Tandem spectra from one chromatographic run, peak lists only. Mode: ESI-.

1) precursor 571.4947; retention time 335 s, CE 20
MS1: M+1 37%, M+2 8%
555.476/523; 348.086/690; 193.747/476; 193.697/856; 125.019/999

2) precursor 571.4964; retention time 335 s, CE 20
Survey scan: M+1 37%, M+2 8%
571.489/636; 566.439/318; 561.482/409; 431.956/394; 322.719/999; 137.006/379; 121.844/348

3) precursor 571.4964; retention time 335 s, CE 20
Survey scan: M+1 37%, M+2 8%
381.181/999; 159.477/666

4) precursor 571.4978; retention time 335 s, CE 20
564.023/714; 213.823/999; 200.868/749; 120.113/642

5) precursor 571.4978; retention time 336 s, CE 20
470.710/703; 463.898/999; 217.963/703

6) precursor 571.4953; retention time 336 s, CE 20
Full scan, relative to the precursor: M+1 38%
176.843/999; 164.972/777; 125.028/888

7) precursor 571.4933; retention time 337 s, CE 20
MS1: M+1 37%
506.267/425; 417.437/617; 357.141/553; 158.980/489; 132.865/659; 110.925/999; 105.921/383

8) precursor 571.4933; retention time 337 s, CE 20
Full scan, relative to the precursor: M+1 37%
367.370/619; 160.017/999; 104.528/428

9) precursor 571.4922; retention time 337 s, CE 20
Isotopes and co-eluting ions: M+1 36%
243.852/296; 199.371/338; 169.417/281; 126.719/324; 119.583/999

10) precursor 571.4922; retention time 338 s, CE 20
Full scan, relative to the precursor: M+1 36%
259.910/211; 121.024/999

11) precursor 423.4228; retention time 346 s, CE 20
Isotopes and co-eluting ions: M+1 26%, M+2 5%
266.980/999; 211.338/719

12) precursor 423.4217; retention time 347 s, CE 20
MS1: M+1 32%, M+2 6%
423.417/999; 378.404/25

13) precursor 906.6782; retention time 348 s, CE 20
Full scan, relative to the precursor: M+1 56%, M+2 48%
906.669/888; 872.733/171; 871.702/360; 870.696/999; 708.648/40; 708.604/49; 467.435/99; 466.419/290; 412.393/46; 411.387/70; 368.189/41; 365.378/75; 179.058/53; 149.044/37; 119.034/56; 113.033/77; 101.031/34; 101.021/54

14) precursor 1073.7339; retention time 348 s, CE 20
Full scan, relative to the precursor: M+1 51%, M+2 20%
1028.712/719; 1027.736/599; 766.488/187; 747.507/307; 678.383/132; 677.373/298; 659.362/276; 482.885/132; 415.154/261; 397.131/525; 379.123/298; 369.373/218; 367.374/494; 367.356/999; 280.235/464; 279.232/767; 235.090/150; 113.027/187

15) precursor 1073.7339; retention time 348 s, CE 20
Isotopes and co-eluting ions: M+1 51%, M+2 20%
1073.724/112; 1028.731/310; 1027.746/793; 970.546/999; 765.495/104; 748.493/127; 747.543/123; 747.494/232; 660.366/209; 659.364/295; 398.159/183; 397.132/952; 379.134/929; 367.357/707; 279.230/979; 161.044/125; 143.034/125; 125.020/143

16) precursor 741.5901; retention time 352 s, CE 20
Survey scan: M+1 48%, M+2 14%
741.598/561; 703.058/490; 673.439/405; 485.310/385; 462.266/999; 280.237/137; 255.220/327

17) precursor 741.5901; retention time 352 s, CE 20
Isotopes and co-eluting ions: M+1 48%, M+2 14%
708.651/703; 391.238/777; 255.221/777; 151.020/999; 128.956/888

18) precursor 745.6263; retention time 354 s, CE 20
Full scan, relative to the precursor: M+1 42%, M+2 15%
500.264/580; 282.256/580; 281.324/999; 255.236/935; 136.054/806; 136.027/612

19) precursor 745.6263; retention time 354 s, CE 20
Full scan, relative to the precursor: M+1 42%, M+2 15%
488.420/999; 281.242/999; 279.225/766; 115.003/599

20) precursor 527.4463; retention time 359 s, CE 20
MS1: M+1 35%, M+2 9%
527.447/999; 354.840/10; 262.089/7; 205.813/8; 164.052/21; 163.037/14; 162.033/12; 147.044/6; 146.034/18; 145.030/200; 132.062/51; 119.049/45; 118.043/120; 117.041/6; 117.035/21; 117.021/8

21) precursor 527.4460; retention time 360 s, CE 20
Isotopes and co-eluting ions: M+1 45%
527.442/999; 519.346/16; 482.129/10; 410.307/10; 215.878/45; 163.035/59; 162.031/11; 146.034/59; 145.031/283; 120.055/10; 119.051/101; 118.039/42; 113.892/10

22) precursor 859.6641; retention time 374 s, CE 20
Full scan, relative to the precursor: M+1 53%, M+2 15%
859.974/36; 859.896/31; 859.806/36; 859.732/36; 859.660/999

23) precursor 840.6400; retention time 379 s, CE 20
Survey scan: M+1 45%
840.644/491; 458.281/40; 382.373/57; 381.370/264; 280.234/489; 279.232/999; 196.024/56

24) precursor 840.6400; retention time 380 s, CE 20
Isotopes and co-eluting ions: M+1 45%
840.652/503; 579.444/57; 382.381/110; 381.379/369; 381.363/130; 280.238/269; 279.233/999; 140.012/37; 100.934/56

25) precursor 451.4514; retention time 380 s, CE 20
451.447/999; 252.578/69; 165.910/27; 128.760/11; 121.987/25

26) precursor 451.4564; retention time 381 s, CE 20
436.979/465; 273.025/418; 255.226/999

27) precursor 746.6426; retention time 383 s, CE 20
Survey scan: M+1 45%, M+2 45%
746.648/702; 712.676/217; 711.667/591; 711.496/35; 710.661/999; 662.661/59; 467.420/37; 466.438/74; 454.436/54; 424.453/35; 412.368/37; 411.360/47; 368.378/35; 366.394/90; 365.380/112; 284.261/49; 281.248/86; 267.230/48

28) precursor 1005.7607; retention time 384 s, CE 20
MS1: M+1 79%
1005.761/999; 768.534/15; 767.542/20; 750.544/45; 749.516/120; 744.524/13; 743.540/30; 640.939/29; 640.827/11; 487.314/18; 487.286/20; 443.302/9; 280.239/8; 279.238/25; 256.233/56; 255.234/280; 175.026/16; 113.026/15

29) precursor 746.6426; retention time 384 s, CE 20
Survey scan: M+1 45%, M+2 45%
746.632/426; 712.669/549; 711.660/370; 710.670/999; 692.658/54; 484.437/136; 467.421/86; 466.435/60; 456.413/112; 454.430/65; 419.404/75; 413.383/62; 412.388/101; 411.379/482; 410.298/108; 365.376/73; 290.248/110; 281.256/88

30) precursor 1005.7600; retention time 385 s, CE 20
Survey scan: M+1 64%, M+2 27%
1005.762/999; 994.334/11; 767.529/18; 750.517/38; 749.513/111; 487.288/14; 279.230/101; 257.223/38; 256.231/87; 255.234/362; 157.004/12; 113.024/46

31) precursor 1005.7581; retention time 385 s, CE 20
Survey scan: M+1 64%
1005.756/999; 814.902/13; 767.498/20; 750.528/31; 749.511/122; 744.529/12; 743.524/34; 664.889/11; 280.225/10; 279.230/65; 267.324/12; 256.239/37; 255.232/280; 157.010/38; 113.022/11

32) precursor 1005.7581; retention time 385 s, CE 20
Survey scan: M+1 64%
1005.757/999; 750.528/24; 749.523/80; 279.233/70; 256.236/45; 255.230/462; 157.013/15

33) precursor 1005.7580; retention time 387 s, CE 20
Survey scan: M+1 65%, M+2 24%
1005.759/999; 768.510/9; 750.532/41; 749.573/23; 749.511/129; 745.538/15; 743.523/26; 487.293/14; 342.836/19; 281.319/28; 279.230/57; 256.238/22; 256.221/17; 255.282/37; 255.233/293; 113.025/22; 111.005/21

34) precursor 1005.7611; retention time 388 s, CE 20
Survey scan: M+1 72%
1005.755/999; 767.562/12; 750.536/34; 749.506/106; 743.517/23; 487.307/13; 279.236/42; 256.248/42; 256.232/58; 255.236/353; 175.024/11; 157.009/43; 113.018/45

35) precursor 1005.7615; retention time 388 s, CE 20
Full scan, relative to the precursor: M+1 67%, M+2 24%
1005.761/999; 750.520/19; 749.529/92; 743.522/24; 731.970/19; 487.300/44; 439.082/16; 280.235/27; 279.228/16; 261.234/14; 256.234/23; 255.231/434; 237.216/14

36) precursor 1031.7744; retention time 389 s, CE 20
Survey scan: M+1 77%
1031.777/999; 776.542/44; 775.538/42; 767.515/14; 733.565/12; 609.618/14; 594.780/25; 574.203/14; 514.330/23; 513.297/18; 496.311/11; 347.710/16; 282.257/51; 281.247/107; 279.231/53; 255.230/217; 175.020/19; 100.995/11

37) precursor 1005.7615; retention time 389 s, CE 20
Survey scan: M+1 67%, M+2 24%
1005.768/999; 767.537/26; 750.570/23; 750.513/67; 749.553/33; 749.500/42; 744.505/31; 743.500/14; 708.440/37; 487.294/23; 281.242/16; 280.234/14; 279.245/29; 279.219/37; 270.245/19; 256.228/110; 255.260/30; 255.234/190

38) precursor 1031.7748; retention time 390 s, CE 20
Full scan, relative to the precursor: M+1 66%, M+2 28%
1031.776/999; 775.540/81; 769.537/24; 767.534/15; 750.535/16; 749.538/14; 432.280/15; 391.819/23; 282.250/21; 281.259/40; 281.239/17; 279.230/54; 279.198/22; 256.231/26; 255.231/226; 113.021/31; 111.017/13; 111.006/16

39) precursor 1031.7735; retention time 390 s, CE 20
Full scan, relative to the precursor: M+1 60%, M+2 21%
1031.781/999; 864.365/11; 793.541/18; 777.530/11; 776.540/44; 775.525/67; 769.521/54; 751.537/13; 733.535/18; 496.278/11; 282.249/16; 281.252/93; 280.233/18; 279.319/34; 279.236/160; 256.235/34; 255.228/342; 232.051/15

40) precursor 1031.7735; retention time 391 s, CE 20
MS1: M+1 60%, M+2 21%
1031.766/999; 793.562/18; 793.526/18; 776.537/26; 775.528/37; 752.548/59; 749.545/18; 492.295/23; 488.303/31; 349.265/33; 281.251/72; 279.240/101; 279.219/37; 255.233/285; 255.214/61; 157.020/23; 113.026/37; 111.008/26

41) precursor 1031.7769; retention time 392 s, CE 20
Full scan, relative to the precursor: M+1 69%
1031.777/999; 815.082/20; 794.543/39; 776.546/25; 775.533/29; 770.528/12; 767.523/12; 750.511/10; 749.537/12; 685.334/14; 487.291/10; 282.258/16; 281.247/49; 280.242/63; 279.231/77; 277.212/14; 256.238/10; 255.229/130

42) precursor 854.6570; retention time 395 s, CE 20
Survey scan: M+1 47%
854.654/451; 592.428/77; 396.383/163; 395.402/306; 395.378/201; 354.347/41; 280.239/115; 279.232/999; 214.042/38

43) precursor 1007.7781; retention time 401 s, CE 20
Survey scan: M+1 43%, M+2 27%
1007.776/999; 984.062/19; 769.545/34; 752.784/16; 752.548/16; 751.524/38; 697.887/13; 513.287/13; 488.287/17; 469.276/30; 281.247/82; 257.237/34; 256.230/31; 255.232/407; 157.004/15; 139.007/14

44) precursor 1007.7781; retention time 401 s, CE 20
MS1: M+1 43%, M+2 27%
1007.767/999; 962.883/15; 753.549/15; 752.534/110; 751.640/21; 751.546/148; 671.492/25; 586.961/19; 404.282/21; 283.249/14; 282.263/23; 282.241/79; 281.259/24; 281.242/49; 256.230/98; 255.231/427; 231.058/23; 157.013/42

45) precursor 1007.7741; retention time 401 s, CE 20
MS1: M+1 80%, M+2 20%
1007.774/999; 769.538/23; 753.543/32; 752.537/47; 751.527/88; 743.512/50; 487.297/30; 281.249/79; 256.233/81; 255.234/659; 157.018/31

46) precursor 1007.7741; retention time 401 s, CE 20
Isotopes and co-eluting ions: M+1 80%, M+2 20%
1007.773/999; 984.742/12; 865.393/39; 769.562/13; 752.540/34; 751.546/78; 743.537/60; 615.489/23; 513.318/13; 487.274/14; 282.250/76; 281.249/92; 256.235/30; 255.319/14; 255.261/21; 255.233/333

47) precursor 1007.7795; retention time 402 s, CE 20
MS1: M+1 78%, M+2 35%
1007.775/999; 984.190/40; 769.549/24; 753.070/45; 752.561/11; 752.519/32; 751.540/61; 487.278/17; 431.248/11; 325.237/11; 281.254/104; 256.229/47; 255.232/316; 231.043/12; 227.209/11; 158.015/10

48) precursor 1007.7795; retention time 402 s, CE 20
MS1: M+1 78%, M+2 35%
1007.773/999; 920.995/23; 752.533/38; 751.537/77; 743.551/13; 743.516/20; 487.287/17; 431.265/15; 311.253/12; 281.250/66; 256.250/26; 256.234/21; 255.234/383; 113.025/16

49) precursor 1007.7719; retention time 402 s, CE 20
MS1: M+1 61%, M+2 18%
1007.773/999; 770.551/17; 769.550/18; 752.540/44; 751.529/305; 743.541/19; 282.243/21; 281.240/77; 270.265/19; 256.247/32; 256.234/95; 255.234/504; 157.015/26; 113.023/23

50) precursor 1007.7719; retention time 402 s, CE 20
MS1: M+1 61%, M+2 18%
1007.780/999; 769.532/14; 752.535/29; 751.543/85; 487.292/36; 469.264/16; 410.416/50; 282.245/24; 281.248/101; 256.233/69; 255.234/436

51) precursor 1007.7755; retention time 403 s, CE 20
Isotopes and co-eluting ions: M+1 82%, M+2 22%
1007.777/999; 969.857/16; 752.526/65; 751.721/27; 751.533/56; 743.541/18; 708.545/25; 281.256/31; 257.243/30; 256.236/52; 255.234/394; 157.013/55

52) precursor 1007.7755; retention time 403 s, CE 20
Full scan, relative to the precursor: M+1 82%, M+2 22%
1007.774/999; 992.213/15; 912.465/13; 769.604/22; 769.539/16; 753.530/26; 752.496/19; 751.527/97; 743.540/79; 684.764/12; 530.948/16; 487.293/21; 469.279/17; 282.253/35; 281.245/47; 256.232/42; 255.233/364

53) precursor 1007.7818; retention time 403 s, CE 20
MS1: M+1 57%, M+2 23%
1007.772/999; 993.749/20; 918.129/21; 770.546/33; 752.549/42; 751.529/62; 725.510/82; 513.318/19; 491.279/16; 487.300/22; 413.245/33; 335.748/25; 281.239/36; 256.240/63; 255.232/476; 175.022/30; 157.019/20; 157.006/42

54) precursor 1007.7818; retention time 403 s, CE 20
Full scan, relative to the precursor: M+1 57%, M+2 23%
1007.773/999; 1005.764/18; 1005.565/23; 752.539/67; 751.535/106; 745.535/16; 698.891/9; 513.795/9; 505.271/21; 487.285/20; 283.260/11; 282.247/10; 281.249/67; 256.234/64; 255.235/264; 255.180/16; 159.067/9; 113.017/26

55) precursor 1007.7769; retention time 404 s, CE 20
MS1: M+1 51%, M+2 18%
1007.777/999; 904.469/36; 806.864/16; 769.551/14; 769.511/16; 752.546/21; 752.468/17; 751.536/87; 743.558/41; 281.254/169; 281.236/72; 256.222/77; 255.229/473

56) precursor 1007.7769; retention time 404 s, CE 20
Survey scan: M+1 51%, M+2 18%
1007.768/999; 752.535/38; 751.558/24; 751.513/29; 743.519/45; 506.323/24; 488.281/35; 487.283/17; 478.023/21; 282.247/76; 281.262/67; 281.237/47; 256.242/16; 255.236/354; 249.066/12

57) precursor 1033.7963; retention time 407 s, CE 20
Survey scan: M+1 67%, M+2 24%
1033.795/999; 796.612/15; 778.548/43; 777.547/68; 769.551/29; 666.289/31; 515.321/17; 487.284/50; 331.222/14; 283.260/35; 282.235/14; 281.242/125; 279.258/15; 256.244/22; 256.228/43; 255.256/25; 255.233/206; 178.842/25

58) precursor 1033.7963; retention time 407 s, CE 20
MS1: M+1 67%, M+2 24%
1033.790/999; 958.815/29; 779.571/33; 778.570/24; 777.561/142; 752.532/22; 750.507/23; 513.292/12; 487.308/14; 468.725/12; 413.247/25; 283.265/101; 281.235/108; 279.232/37; 256.245/13; 255.234/142; 255.180/21; 157.012/41

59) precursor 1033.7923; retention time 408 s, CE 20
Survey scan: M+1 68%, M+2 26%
1033.792/999; 795.519/23; 778.554/21; 777.547/71; 771.562/14; 770.546/11; 769.533/33; 751.520/9; 505.680/22; 283.276/32; 283.257/44; 283.184/9; 282.256/19; 281.241/61; 279.237/33; 256.234/17; 255.229/187; 173.836/19

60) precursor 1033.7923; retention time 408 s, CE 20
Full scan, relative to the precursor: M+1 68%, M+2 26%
1033.786/999; 779.540/19; 778.560/16; 777.555/34; 771.586/14; 691.878/12; 505.294/14; 284.259/21; 283.261/78; 281.256/44; 281.238/46; 279.228/45; 256.228/11; 255.926/32; 255.230/224; 255.203/13; 231.054/39; 157.014/28

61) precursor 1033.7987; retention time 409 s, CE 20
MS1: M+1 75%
1033.791/999; 778.568/13; 777.553/55; 772.557/34; 771.548/20; 295.140/12; 284.265/26; 283.283/15; 283.258/80; 281.250/54; 279.233/104; 277.215/11; 257.239/32; 256.239/20; 255.321/54; 255.240/300; 192.176/11; 138.996/33

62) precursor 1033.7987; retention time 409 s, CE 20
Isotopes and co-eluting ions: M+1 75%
1033.792/999; 795.548/11; 778.546/24; 777.546/121; 771.555/28; 769.566/11; 768.510/16; 767.538/12; 753.528/19; 636.798/12; 284.261/18; 283.273/102; 281.246/27; 279.233/58; 256.230/21; 255.233/239; 231.046/14; 157.014/13

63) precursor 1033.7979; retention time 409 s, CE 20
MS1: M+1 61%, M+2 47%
1033.796/999; 1007.188/20; 796.581/20; 795.567/34; 777.549/36; 771.574/27; 768.515/16; 751.563/30; 581.302/16; 515.319/16; 488.292/33; 284.270/23; 283.267/171; 279.226/36; 257.233/25; 256.238/26; 255.235/268; 231.054/19

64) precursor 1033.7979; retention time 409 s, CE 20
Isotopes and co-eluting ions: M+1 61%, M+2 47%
1033.790/999; 947.288/27; 796.575/16; 778.599/9; 777.543/62; 750.543/11; 515.337/19; 515.309/13; 505.307/15; 493.289/13; 431.255/9; 284.269/19; 283.260/140; 279.234/16; 256.240/44; 255.230/290; 132.003/11

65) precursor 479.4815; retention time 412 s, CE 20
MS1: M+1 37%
382.122/467; 377.876/234; 220.266/999

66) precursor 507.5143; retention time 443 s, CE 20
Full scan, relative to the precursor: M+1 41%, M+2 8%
415.845/999; 180.866/666

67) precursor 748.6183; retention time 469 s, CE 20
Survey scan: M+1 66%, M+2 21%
748.615/999; 697.898/8; 611.484/14; 543.414/12; 460.318/11; 407.298/11; 393.293/13; 340.234/15; 325.220/13; 272.164/13; 257.138/21; 203.104/62; 202.101/41; 189.084/28; 188.090/121; 178.841/10; 174.065/9; 149.059/106

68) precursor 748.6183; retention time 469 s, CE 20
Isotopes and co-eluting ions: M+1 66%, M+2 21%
748.619/999; 611.951/9; 589.041/9; 543.418/13; 483.100/13; 339.234/57; 324.220/28; 272.157/12; 271.170/34; 256.146/20; 203.099/10; 202.108/16; 189.096/40; 188.092/14; 188.081/29; 150.063/12; 149.057/58; 136.052/16

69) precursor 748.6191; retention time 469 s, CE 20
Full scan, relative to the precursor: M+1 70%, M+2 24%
748.619/999; 638.884/20; 597.462/15; 543.427/13; 475.371/23; 464.422/24; 409.304/17; 324.214/14; 272.175/24; 271.176/22; 257.163/21; 256.142/34; 203.109/50; 202.093/73; 188.088/27; 187.074/41; 186.072/18; 149.059/43

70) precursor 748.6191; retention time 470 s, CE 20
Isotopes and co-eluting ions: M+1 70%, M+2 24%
748.614/999; 476.363/16; 475.348/12; 407.295/14; 395.287/12; 340.237/17; 339.233/23; 336.206/11; 324.235/10; 257.149/15; 256.144/44; 203.099/24; 202.096/19; 195.084/11; 188.084/59; 162.070/11; 149.062/35; 149.052/12

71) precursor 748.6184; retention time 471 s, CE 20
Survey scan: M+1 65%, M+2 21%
748.612/999; 733.568/25; 543.414/36; 517.390/10; 392.275/10; 339.241/20; 338.213/22; 326.236/12; 256.144/43; 203.106/20; 202.105/51; 188.079/107; 162.069/18; 150.059/11; 149.060/73; 149.053/112; 136.055/26; 100.027/50

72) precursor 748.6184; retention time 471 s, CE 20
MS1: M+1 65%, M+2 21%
748.616/999; 718.360/13; 576.985/12; 544.414/15; 475.351/23; 392.269/11; 355.252/12; 341.243/12; 339.233/24; 272.178/35; 271.168/21; 256.147/13; 203.111/36; 202.099/38; 189.087/15; 188.083/64; 149.058/70; 136.052/21

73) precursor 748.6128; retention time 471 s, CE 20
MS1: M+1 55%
748.615/999; 680.529/24; 679.538/15; 544.431/34; 543.419/17; 511.496/13; 475.356/12; 461.918/13; 422.162/11; 407.289/31; 339.238/13; 257.142/14; 216.112/34; 203.114/22; 202.116/44; 190.092/11; 188.081/61; 149.061/116

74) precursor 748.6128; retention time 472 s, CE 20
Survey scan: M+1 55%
748.613/999; 680.544/29; 679.549/14; 587.199/18; 543.419/20; 475.305/10; 431.143/10; 408.299/16; 339.233/16; 324.207/20; 273.187/11; 272.165/10; 271.191/31; 203.104/15; 202.105/116; 188.093/34; 188.080/10; 149.060/125

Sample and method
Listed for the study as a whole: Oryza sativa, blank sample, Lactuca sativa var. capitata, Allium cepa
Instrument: Waters Xevo G2 Q-Tof
Run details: tissue: vegetative shoot apex, leaf; organism: Ananas comosus
Study: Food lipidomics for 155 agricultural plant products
